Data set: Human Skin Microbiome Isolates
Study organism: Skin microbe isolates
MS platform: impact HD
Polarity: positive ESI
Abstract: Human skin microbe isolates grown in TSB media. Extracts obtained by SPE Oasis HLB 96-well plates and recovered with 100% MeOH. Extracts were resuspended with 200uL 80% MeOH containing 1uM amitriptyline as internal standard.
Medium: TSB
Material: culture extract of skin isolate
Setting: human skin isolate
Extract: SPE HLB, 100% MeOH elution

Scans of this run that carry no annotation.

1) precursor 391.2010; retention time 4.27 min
391.200[100];
389.212[12];
130.973[9];
148.989[7];
129.077[4];
205.023[4];
198.112[4];
120.056[3];
301.070[3]

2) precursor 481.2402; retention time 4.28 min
310.180[100];
249.107[44];
241.117[43];
269.114[38];
311.182[30];
153.042[27];
221.111[25];
213.120[24];
338.175[14];
242.120[12];
270.117[10];
184.091[9];
250.111[9];
130.037[7]

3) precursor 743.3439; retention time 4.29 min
263.124[100];
235.091[79];
264.127[17];
255.096[12];
236.094[12];
207.092[11];
364.143[9];
296.165[8];
324.161[8];
70.028[6];
283.095[4];
120.052[4];
155.058[4];
740.497[4]

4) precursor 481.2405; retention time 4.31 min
310.179[100];
241.117[55];
249.107[47];
269.112[45];
311.182[36];
213.120[34];
153.041[32];
221.110[22];
338.175[13];
270.117[12];
242.120[10];
184.091[10];
250.113[9];
130.039[7]

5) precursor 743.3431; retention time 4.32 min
263.123[100];
235.091[95];
207.094[19];
264.127[17];
255.098[13];
171.052[11];
364.140[9];
129.074[9];
120.052[8];
102.024[8];
236.097[8];
155.057[7];
365.142[7];
296.164[6]

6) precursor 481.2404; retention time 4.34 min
310.179[100];
249.107[49];
241.117[41];
269.113[35];
221.110[31];
153.042[30];
311.183[25];
213.120[21];
270.118[16];
184.092[14];
338.178[12];
250.110[11];
70.029[11];
130.038[11]

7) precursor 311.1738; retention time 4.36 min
209.098[100];
191.085[22];
153.030[16];
295.050[16];
237.093[15];
210.101[12];
111.014[11];
298.037[11];
167.037[9];
185.051[8];
95.052[7];
309.124[7];
119.023[6];
107.018[6]

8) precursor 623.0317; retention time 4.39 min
540.004[100];
623.032[77];
477.984[40];
558.016[32];
475.989[26];
393.963[25];
455.983[21];
413.971[15];
415.966[14];
331.943[13];
351.950[11];
541.006[9];
289.929[9];
457.978[8]

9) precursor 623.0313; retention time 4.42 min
540.004[100];
623.032[75];
477.985[37];
558.015[32];
393.963[25];
475.989[21];
455.982[21];
413.970[16];
415.966[15];
331.944[12];
351.951[9];
541.005[9];
289.930[8];
457.980[6]

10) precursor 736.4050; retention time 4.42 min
235.090[100];
644.008[15];
622.026[15];
207.093[14];
155.057[13];
255.097[13];
236.091[12];
272.147[11];
148.986[10];
324.159[9];
130.975[9];
215.118[8];
127.058[7];
296.161[6]

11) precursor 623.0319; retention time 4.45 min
540.003[100];
623.031[73];
477.984[39];
558.015[34];
393.963[26];
475.989[25];
455.982[23];
413.970[16];
331.943[13];
415.965[13];
351.950[11];
541.006[9];
289.930[7];
457.978[7]

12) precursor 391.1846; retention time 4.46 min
374.182[100];
391.184[95];
359.159[37];
211.059[32];
375.187[25];
360.161[19];
335.121[18];
271.210[11];
154.992[10];
318.116[10];
227.057[9];
197.109[8];
148.988[6];
303.098[6]

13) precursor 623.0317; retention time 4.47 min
540.004[100];
623.031[79];
477.985[40];
558.015[33];
393.963[26];
475.989[25];
455.982[22];
331.943[16];
415.966[15];
413.970[15];
351.950[10];
541.006[9];
289.930[8];
457.979[6]

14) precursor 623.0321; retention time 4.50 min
540.004[100];
623.031[82];
477.984[41];
558.014[32];
475.989[23];
393.963[23];
455.982[21];
413.970[16];
415.965[13];
331.944[12];
541.006[10];
351.949[9];
289.931[7];
457.977[7]

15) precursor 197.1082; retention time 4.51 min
154.049[100];
98.029[40];
124.084[39];
70.029[35];
197.106[28];
153.041[25];
169.111[18];
100.045[16];
141.115[15];
72.044[9];
180.079[8];
98.943[8];
111.998[7];
137.043[6]

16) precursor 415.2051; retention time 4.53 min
119.057[100];
120.061[14];
135.054[14];
107.055[10];
91.021[6];
133.037[3];
136.058[3];
117.041[2];
108.059[1];
104.031[1]

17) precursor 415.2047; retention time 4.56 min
119.057[100];
135.054[14];
120.060[12];
107.056[11];
91.022[6];
133.036[3];
144.019[2];
223.028[2];
119.033[2];
110.043[2];
136.054[1];
117.039[1];
166.999[1];
115.024[1]

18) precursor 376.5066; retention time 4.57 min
358.187[100];
343.163[33];
211.060[24];
359.190[21];
319.125[13];
360.187[7];
344.167[5];
154.992[5];
302.121[5];
212.064[3];
320.128[3];
179.031[2];
195.063[2];
345.163[2]

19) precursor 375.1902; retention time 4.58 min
358.187[100];
375.190[91];
343.163[68];
359.190[27];
344.166[19];
211.060[18];
319.124[11];
179.030[10];
302.121[8];
360.187[7];
195.063[5];
154.992[5];
345.162[4];
287.096[4]

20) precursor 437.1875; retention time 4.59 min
437.187[100];
397.173[55];
398.179[13];
415.185[13];
375.189[8];
358.186[4];
303.108[3];
148.988[2];
130.974[2];
203.157[2];
416.188[2];
120.056[2];
226.135[2];
376.193[2]

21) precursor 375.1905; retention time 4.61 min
375.190[100];
358.187[97];
343.163[67];
359.190[27];
211.059[19];
344.166[17];
319.125[12];
302.121[8];
179.031[7];
195.064[5];
360.187[5];
345.162[4];
154.992[4];
287.096[4]

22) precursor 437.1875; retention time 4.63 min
397.172[100];
398.177[29];
415.183[22];
437.185[17];
375.192[9];
148.987[7];
130.974[6];
416.188[5];
358.182[4];
203.156[4];
136.048[4];
399.171[4];
435.269[3];
95.054[3]

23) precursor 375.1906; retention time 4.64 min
358.187[100];
375.190[92];
343.163[74];
359.190[27];
211.060[20];
344.166[19];
179.030[12];
319.124[11];
302.122[8];
360.188[7];
195.063[6];
345.163[5];
154.992[5];
138.995[3]

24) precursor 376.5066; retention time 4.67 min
358.187[100];
148.988[44];
343.164[43];
223.030[38];
130.974[30];
359.189[25];
211.060[25];
319.222[10];
360.192[9];
319.122[9];
344.169[7];
167.000[7];
308.990[6];
195.062[6]

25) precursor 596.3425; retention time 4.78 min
249.107[100];
269.113[75];
310.180[56];
241.116[30];
338.176[30];
153.041[22];
250.109[19];
221.109[18];
270.117[13];
311.181[13];
339.179[12];
366.174[10];
242.118[5];
362.196[5]

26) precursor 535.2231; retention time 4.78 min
461.183[100];
462.185[26];
479.195[19];
443.173[18];
405.155[18];
423.167[16];
130.974[7];
533.377[7];
480.199[7];
120.054[5];
387.145[5];
424.171[5];
129.075[5];
463.193[5]

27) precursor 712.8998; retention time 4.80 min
231.063[100];
417.137[66];
201.104[64];
86.063[61];
286.126[49];
229.100[43];
129.074[38];
284.145[32];
302.104[32];
285.151[23];
199.161[22];
258.128[20];
385.196[20];
143.055[20]

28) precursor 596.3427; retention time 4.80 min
249.107[100];
269.114[55];
310.180[43];
338.176[26];
250.112[20];
241.118[16];
221.110[14];
153.040[11];
366.175[10];
270.113[9];
311.181[8];
339.178[7];
242.122[7];
213.121[7]

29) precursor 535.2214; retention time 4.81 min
461.182[100];
443.170[39];
479.192[30];
462.185[29];
405.155[21];
423.169[19];
533.382[18];
533.343[13];
70.030[11];
480.198[10];
86.064[10];
148.985[9];
263.121[8];
129.075[8]

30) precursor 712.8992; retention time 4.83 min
231.062[100];
86.063[69];
201.104[60];
129.075[42];
302.105[35];
286.126[30];
417.140[30];
203.066[24];
258.093[23];
229.101[23];
247.059[20];
171.054[19];
342.195[19];
187.123[17]

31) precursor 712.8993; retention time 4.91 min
231.062[100];
201.103[56];
86.063[47];
302.105[38];
417.140[34];
286.129[32];
129.076[31];
258.093[23];
284.147[22];
399.127[20];
229.102[20];
300.145[19];
199.159[18];
203.066[18]

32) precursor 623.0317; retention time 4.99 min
540.003[100];
623.031[78];
477.985[40];
558.015[30];
393.964[27];
475.990[24];
455.983[23];
413.969[15];
331.943[13];
415.966[12];
541.006[10];
351.951[10];
289.930[8];
457.980[7]

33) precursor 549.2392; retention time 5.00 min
475.199[100];
419.172[28];
493.211[26];
476.203[23];
457.187[22];
437.183[14];
494.210[12];
477.199[11];
547.361[9];
547.214[8];
148.986[7];
130.973[7];
166.999[5];
458.185[5]

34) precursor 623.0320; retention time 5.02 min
540.004[100];
623.032[78];
477.985[44];
558.015[37];
393.963[27];
475.989[25];
455.982[20];
413.970[16];
415.965[16];
331.943[15];
351.950[10];
289.930[9];
541.005[8];
457.977[7]

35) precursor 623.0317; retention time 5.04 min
540.003[100];
623.031[73];
477.985[42];
558.015[36];
393.963[25];
475.989[23];
455.983[23];
413.970[17];
415.966[16];
331.943[15];
541.006[10];
351.950[10];
457.978[8];
289.931[7]

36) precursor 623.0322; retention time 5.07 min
540.003[100];
623.031[80];
477.985[43];
558.015[34];
393.963[27];
475.989[26];
455.982[21];
413.971[18];
331.944[16];
415.965[14];
351.950[10];
541.005[9];
457.979[8];
289.930[7]

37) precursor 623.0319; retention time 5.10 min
540.003[100];
623.032[72];
477.985[38];
558.015[32];
475.990[25];
393.963[24];
455.982[22];
413.970[17];
415.966[15];
331.943[14];
351.950[10];
541.007[10];
457.978[8];
289.930[7]

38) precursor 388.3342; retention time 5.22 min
283.249[100];
132.075[49];
284.251[21];
114.061[10];
388.332[9];
133.078[8];
130.975[4];
148.986[4];
167.000[4]

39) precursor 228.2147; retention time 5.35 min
228.215[100];
181.076[10];
102.058[10];
88.044[10];
74.025[6];
148.062[5]

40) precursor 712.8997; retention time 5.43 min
231.063[100];
417.136[56];
302.105[46];
86.064[38];
201.103[29];
229.099[21];
530.227[21];
159.068[17];
286.125[17];
300.145[16];
258.090[15];
203.064[15];
232.065[15];
284.145[15]

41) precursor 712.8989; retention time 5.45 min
231.063[100];
201.103[54];
86.063[41];
417.139[38];
302.104[34];
129.074[22];
229.102[21];
284.149[20];
286.126[18];
530.224[17];
258.093[17];
300.144[16];
399.126[14];
187.123[14]

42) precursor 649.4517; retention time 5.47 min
649.450[100];
509.450[22];
456.203[6];
510.453[5];
647.352[5];
455.195[4]

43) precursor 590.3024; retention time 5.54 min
311.282[100];
312.287[22];
510.340[6];
313.295[4];
547.283[4];
306.102[3];
244.067[3];
314.975[2]

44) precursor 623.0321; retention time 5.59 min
540.004[100];
623.032[72];
477.984[40];
558.015[35];
393.963[26];
475.989[25];
455.983[22];
413.971[16];
415.966[14];
331.943[12];
351.952[11];
541.008[9];
289.930[8];
457.979[7]

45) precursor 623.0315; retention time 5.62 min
540.004[100];
623.031[69];
477.984[39];
558.015[32];
393.962[25];
475.988[23];
455.982[20];
413.969[17];
415.965[14];
331.943[14];
351.951[11];
541.007[8];
289.931[8];
269.922[7]

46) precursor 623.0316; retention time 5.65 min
540.003[100];
623.031[72];
477.984[37];
558.014[33];
393.963[25];
475.989[24];
455.981[20];
413.969[14];
331.943[13];
415.965[12];
351.951[10];
541.006[10];
289.930[6];
457.979[6]

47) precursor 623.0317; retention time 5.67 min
540.003[100];
623.032[77];
477.985[40];
558.015[31];
475.988[22];
393.962[21];
455.982[17];
415.966[13];
413.969[13];
331.943[12];
541.007[10];
351.951[8];
620.441[8];
619.440[7]

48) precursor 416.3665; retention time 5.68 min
311.282[100];
132.075[91];
312.286[29];
416.364[22];
251.032[16];
133.078[12];
150.087[11];
114.063[9];
70.028[7];
313.288[6];
88.042[6];
307.100[3];
97.067[2];
311.019[2]

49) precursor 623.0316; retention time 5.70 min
540.004[100];
623.032[73];
477.985[38];
558.015[36];
393.963[27];
475.990[27];
455.983[22];
413.970[16];
415.966[15];
331.943[15];
620.442[12];
351.949[10];
619.440[9];
541.006[9]

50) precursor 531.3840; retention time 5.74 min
531.384[100];
311.283[20];
363.165[5];
307.096[3];
251.031[3];
312.285[1];
529.247[1];
167.001[1];
102.061[1]

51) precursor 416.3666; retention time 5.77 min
311.283[100];
132.075[67];
312.285[22];
416.371[19];
114.062[10];
133.077[5];
88.046[5]

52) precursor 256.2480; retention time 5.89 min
256.247[100];
88.044[15];
102.060[8];
97.070[6];
81.035[6];
116.079[5]

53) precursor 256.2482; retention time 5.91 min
256.248[100];
102.060[14];
88.042[8];
130.095[4];
74.025[3];
200.180[2];
83.053[2];
172.145[2];
214.195[2];
148.988[2];
156.111[2];
186.162[2]

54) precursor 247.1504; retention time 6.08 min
124.059[100];
148.061[22];
120.051[13];
154.049[11];
125.061[10];
107.030[6];
149.061[6];
165.092[5];
103.024[5];
153.046[4];
98.028[4];
105.039[4];
172.090[4];
83.028[4]

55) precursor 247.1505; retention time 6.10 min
124.059[100];
148.061[34];
120.052[31];
154.049[21];
107.028[8];
98.028[8];
165.090[7];
153.043[6];
83.027[6];
172.092[6];
103.022[5];
70.030[5]

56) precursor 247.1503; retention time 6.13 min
124.059[100];
120.052[29];
154.050[26];
148.061[25];
125.061[16];
98.029[11];
107.030[8];
103.025[8];
83.026[8];
93.039[5];
172.087[5]

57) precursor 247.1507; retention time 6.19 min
124.059[100];
148.062[24];
154.048[19];
120.053[15];
98.028[10];
107.030[9];
125.060[7];
103.023[6];
165.089[5];
70.031[4];
245.108[4];
121.050[4]

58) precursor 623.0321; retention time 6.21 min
540.004[100];
623.032[65];
477.986[40];
558.015[32];
393.963[25];
475.989[25];
455.983[21];
415.966[16];
413.971[15];
331.944[15];
351.950[9];
289.930[9];
541.008[8];
457.978[6]

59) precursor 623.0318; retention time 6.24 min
540.004[100];
623.031[73];
477.984[39];
558.015[35];
475.989[25];
393.964[25];
455.982[20];
331.943[15];
413.970[15];
415.967[14];
351.950[11];
541.006[9];
289.931[8];
457.979[7]

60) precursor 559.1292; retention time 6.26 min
559.125[100];
177.091[34];
357.056[34];
286.994[29];
301.053[24];
356.062[23];
285.992[20];
225.043[19];
144.053[18]

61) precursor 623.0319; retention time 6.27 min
540.004[100];
623.031[68];
477.985[42];
558.015[34];
393.963[25];
475.990[25];
455.982[22];
413.970[17];
415.966[16];
331.943[15];
351.951[11];
457.978[8];
541.008[8];
289.930[8]

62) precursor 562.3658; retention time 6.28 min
562.367[100];
559.130[20];
560.129[18];
559.416[10];
559.516[6];
89.025[4];
560.408[4]

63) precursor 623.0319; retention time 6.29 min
540.004[100];
623.032[73];
477.984[39];
558.014[34];
393.964[27];
475.990[24];
455.982[23];
413.971[17];
331.943[16];
415.966[15];
541.006[10];
351.950[9];
289.930[9];
457.980[7]

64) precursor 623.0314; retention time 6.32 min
540.003[100];
623.031[78];
477.985[42];
558.015[36];
393.963[28];
475.989[27];
455.982[23];
413.970[18];
415.966[17];
331.943[15];
351.951[12];
541.008[11];
289.931[10];
457.977[9]

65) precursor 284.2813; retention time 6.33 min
284.281[100];
88.043[14];
102.061[9];
116.077[5];
228.214[4];
200.180[3];
158.131[3];
95.054[3];
172.144[3];
83.053[3];
74.026[2];
240.253[2];
282.209[2];
69.033[2]

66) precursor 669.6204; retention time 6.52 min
311.282[100];
283.250[89];
312.287[21];
284.253[18];
669.621[12];
525.474[7];
285.253[4];
286.265[3];
120.936[2];
526.476[2];
268.242[2];
524.477[2];
667.432[2];
622.032[2]

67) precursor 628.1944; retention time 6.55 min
355.060[100];
223.046[52];
284.998[47];
299.050[44];
225.025[35];
357.057[33];
356.063[32];
359.020[26];
371.093[18];
360.021[13];
625.035[11];
281.042[11];
285.999[10];
300.053[10]

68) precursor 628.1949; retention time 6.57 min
355.061[100];
299.049[64];
284.996[61];
223.046[57];
356.060[45];
225.025[39];
359.020[23];
281.038[17];
285.996[17];
357.057[17];
73.012[16];
266.986[16];
300.049[13];
224.046[12]

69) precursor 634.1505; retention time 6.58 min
634.152[100];
357.058[27];
355.059[14];
356.060[12];
194.982[12];
301.051[11];
358.064[11];
225.048[10];
223.045[9];
359.053[8];
300.051[8];
226.025[8];
286.995[8];
284.995[7]

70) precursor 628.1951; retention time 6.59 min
355.060[100];
299.050[57];
284.996[55];
223.045[48];
356.061[47];
225.026[41];
359.020[29];
357.058[26];
281.039[21];
300.050[20];
285.997[19];
341.008[18];
266.983[16];
301.046[15]

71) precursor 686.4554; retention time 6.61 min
686.453[100];
177.089[6];
163.984[5];
162.054[3];
683.636[3];
166.065[3];
133.058[3];
144.052[3];
221.119[2];
299.243[2];
523.464[2];
89.027[2];
312.286[2];
311.287[2]

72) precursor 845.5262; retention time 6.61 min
845.528[100]

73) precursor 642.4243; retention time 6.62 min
642.424[100];
133.060[3];
177.092[3];
144.051[2];
89.028[2];
166.068[2];
283.261[1];
377.205[1];
369.257[1];
453.395[1];
232.112[1];
285.229[1];
85.067[1];
108.998[1]

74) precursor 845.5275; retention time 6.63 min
845.529[100];
617.507[2];
96.996[2]

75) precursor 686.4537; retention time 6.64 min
686.450[100];
311.283[12];
163.986[11];
120.938[9];
369.252[7];
166.066[7];
684.449[7];
683.650[6];
546.456[6];
299.247[6];
549.492[5];
194.983[5];
545.450[5];
523.466[5]

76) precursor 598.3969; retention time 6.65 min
598.396[100];
133.059[2];
144.051[2];
177.091[2];
89.027[1];
188.080[1];
377.207[1];
596.601[1];
569.312[1];
210.097[1];
166.067[1];
333.186[1];
85.068[1];
331.163[1]

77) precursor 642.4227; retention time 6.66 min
642.423[100];
89.027[5];
453.389[4];
177.089[3];
283.245[3];
194.980[3];
133.058[3];
144.051[2];
166.067[2];
640.585[2];
378.212[2];
341.221[2];
188.079[1];
375.193[1]

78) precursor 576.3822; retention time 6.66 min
576.383[100];
133.058[3];
89.027[3];
177.089[2];
144.051[2];
166.066[1];
569.312[1];
333.179[1];
146.069[1];
427.307[1];
95.056[1];
421.234[1];
210.094[1];
377.208[1]

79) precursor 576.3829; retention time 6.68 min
576.383[100];
144.052[2];
89.028[2];
133.058[2];
177.091[2];
166.066[1];
377.213[1];
569.310[1];
525.286[1];
419.218[1]

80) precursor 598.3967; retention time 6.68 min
598.397[100];
133.058[3];
177.088[3];
188.085[2];
166.069[1];
333.175[1];
144.052[1];
221.122[1];
89.027[1];
377.208[1];
596.594[1];
569.308[1];
421.233[1];
413.261[1]

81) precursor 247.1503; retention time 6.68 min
124.059[100];
148.062[24];
120.052[16];
165.089[10];
154.050[9];
107.030[7];
83.028[3];
125.060[3];
121.055[3];
98.030[3];
65.998[3];
172.087[2];
189.093[2]

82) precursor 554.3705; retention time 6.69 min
554.369[100];
133.059[3];
89.027[2];
144.051[1];
188.080[1];
177.091[1];
166.066[1];
551.632[1];
377.205[1];
525.289[1];
355.061[1];
221.120[1];
178.095[1];
102.035[1]

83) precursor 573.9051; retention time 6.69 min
133.058[100];
144.050[61];
177.091[46];
89.027[37];
166.067[32];
188.080[27];
572.038[26];
569.305[21];
221.121[21];
111.085[15];
210.097[15];
377.211[15];
184.865[14];
499.350[13]

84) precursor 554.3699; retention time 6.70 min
554.368[100];
133.058[3];
89.027[3];
177.090[2];
421.235[2];
144.050[2];
377.206[1];
551.636[1];
166.068[1];
85.068[1];
333.176[1];
551.491[1];
525.287[1];
355.066[1]

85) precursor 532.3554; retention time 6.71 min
532.355[100];
133.059[3];
89.026[2];
525.281[2];
166.065[1];
495.294[1];
333.175[1];
377.199[1];
177.090[1];
417.249[1];
361.185[1];
473.316[1];
363.162[1];
144.051[1]

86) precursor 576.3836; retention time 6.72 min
576.383[100];
89.027[3];
133.059[3];
177.090[2];
221.121[1];
144.051[1];
573.437[1]

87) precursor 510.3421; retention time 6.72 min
510.341[100];
133.059[3];
144.051[2];
256.250[2];
89.027[2];
283.250[2];
177.090[1];
481.256[1];
85.068[1];
190.102[1];
465.257[1];
508.577[1];
80.918[1];
419.217[1]

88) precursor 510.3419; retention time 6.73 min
510.341[100];
144.050[2];
283.246[2];
133.059[2];
177.089[2];
256.244[2];
481.254[1];
89.027[1];
508.589[1];
437.228[1];
508.254[1];
334.189[1]

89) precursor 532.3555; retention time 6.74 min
532.355[100];
361.186[13];
417.248[11];
495.295[10];
473.312[4];
418.251[4];
89.027[3];
133.059[3];
305.118[3];
144.050[2];
177.089[2];
496.311[2];
282.264[2];
433.253[2]

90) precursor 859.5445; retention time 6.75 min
859.543[100];
369.255[1];
133.061[1]

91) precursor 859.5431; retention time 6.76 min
859.543[100];
89.028[1];
133.058[1];
177.092[1];
697.485[1]
